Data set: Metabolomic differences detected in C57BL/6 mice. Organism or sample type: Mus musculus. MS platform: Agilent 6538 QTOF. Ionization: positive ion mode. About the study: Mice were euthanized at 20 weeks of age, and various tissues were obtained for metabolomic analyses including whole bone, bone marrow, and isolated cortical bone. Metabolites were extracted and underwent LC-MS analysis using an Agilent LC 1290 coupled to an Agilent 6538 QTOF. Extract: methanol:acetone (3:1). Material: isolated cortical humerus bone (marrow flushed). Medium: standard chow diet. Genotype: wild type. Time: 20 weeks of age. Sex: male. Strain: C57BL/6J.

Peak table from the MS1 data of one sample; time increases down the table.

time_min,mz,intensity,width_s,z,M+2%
14.22,217.103,3.1e3,12,-,-
14.22,143.995,1.9e3,98,-,-
14.28,123.962,3.0e3,25,-,-
14.33,217.097,3.4e3,12,-,-
14.33,425.210,1.5e3,68,-,-
14.35,214.915,3.1e3,189,-,-
14.35,102.127,1.6e3,16,-,-
14.37,111.940,1.8e3,69,-,-
14.37,161.977,1.5e3,42,-,-
14.37,158.972,1.5e3,26,-,-
14.40,285.271,2.6e3,54,-,-
14.40,115.956,2.3e3,44,-,-
14.42,220.932,2.1e3,41,-,-
14.47,142.974,3.0e3,35,-,-
14.47,102.053,1.7e3,15,-,-
14.51,137.106,2.1e3,18,-,-
14.51,110.941,1.5e3,8,-,-
14.53,138.101,7.2e3,20,1,-
14.53,226.948,2.3e3,15,-,-
14.53,285.276,1.9e3,42,-,-
14.53,305.154,1.9e3,84,-,-
14.58,137.958,2.6e3,23,-,-
14.60,214.136,1.9e3,19,-,-
14.62,137.102,2.1e3,14,-,-
14.65,162.916,1.8e3,52,-,-
14.65,198.909,1.7e3,75,-,-
14.69,158.959,1.5e3,30,-,-
14.71,138.097,7.2e3,19,-,-
14.78,413.261,2.3e3,45,-,-
14.83,114.951,1.7e3,20,-,-
14.85,217.103,3.7e3,12,-,-
14.87,285.271,2.3e3,56,-,-
14.87,231.900,1.6e3,22,-,-
14.94,116.928,1.4e3,8,-,-
14.96,120.964,2.9e3,42,-,-
14.96,111.940,1.7e3,30,-,-
14.96,240.953,1.6e3,26,-,-
14.99,137.106,2.9e3,27,-,-
15.01,138.994,1.5e3,35,-,-
15.03,123.962,2.9e3,11,-,-
